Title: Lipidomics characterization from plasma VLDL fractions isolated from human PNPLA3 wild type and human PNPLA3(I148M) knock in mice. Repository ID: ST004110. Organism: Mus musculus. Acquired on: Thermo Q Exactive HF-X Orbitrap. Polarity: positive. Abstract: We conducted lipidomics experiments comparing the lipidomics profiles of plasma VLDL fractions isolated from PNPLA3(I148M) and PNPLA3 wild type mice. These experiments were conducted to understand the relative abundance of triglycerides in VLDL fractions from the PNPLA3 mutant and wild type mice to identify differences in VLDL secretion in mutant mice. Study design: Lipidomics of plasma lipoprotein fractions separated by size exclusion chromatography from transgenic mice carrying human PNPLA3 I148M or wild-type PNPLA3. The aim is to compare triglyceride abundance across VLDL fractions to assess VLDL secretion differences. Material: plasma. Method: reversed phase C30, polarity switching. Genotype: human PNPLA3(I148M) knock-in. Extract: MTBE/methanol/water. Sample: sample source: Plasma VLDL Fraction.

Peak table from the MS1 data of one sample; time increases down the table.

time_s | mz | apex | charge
1122 | 406.293 | 1.3e5 | -
1122 | 536.523 | 1.1e5 | -
1123 | 457.277 | 2.2e5 | -
1123 | 252.181 | 1.6e5 | -
1123 | 279.158 | 1.5e5 | -
1123 | 414.270 | 1.4e5 | -
1123 | 353.230 | 1.2e5 | -
1123 | 305.157 | 1.1e5 | -
1123 | 661.661 | 1.1e5 | -
1124 | 248.187 | 1.5e5 | -
1124 | 577.568 | 1.4e5 | -
1124 | 497.425 | 1.3e5 | -
1124 | 240.190 | 1.2e5 | -
1124 | 517.510 | 1.1e5 | -
1124 | 264.181 | 9.5e4 | -
1124 | 323.244 | 9.5e4 | -
1125 | 323.219 | 1.4e5 | -
1125 | 267.157 | 1.4e5 | -
1125 | 277.202 | 1.3e5 | -
1125 | 225.207 | 1.2e5 | -
1125 | 228.117 | 1.1e5 | -
1125 | 438.228 | 1.0e5 | -
1125 | 242.125 | 9.9e4 | -
1125 | 740.579 | 1.8e5 | -
1125 | 265.133 | 1.2e5 | -
1125 | 483.272 | 1.1e5 | -
1126 | 227.139 | 1.2e5 | -
1126 | 251.223 | 1.2e5 | -
1127 | 218.108 | 1.2e5 | -
1128 | 335.219 | 1.4e5 | -
1128 | 204.124 | 1.4e5 | -
1129 | 331.209 | 1.7e5 | -
1129 | 732.548 | 1.4e5 | -
1129 | 294.228 | 1.2e5 | -
1129 | 267.193 | 1.2e5 | -
1129 | 337.160 | 1.2e5 | -
1130 | 605.599 | 2.4e5 | -
1130 | 665.600 | 1.9e5 | -
1130 | 647.559 | 1.7e5 | -
1130 | 668.618 | 1.3e5 | -
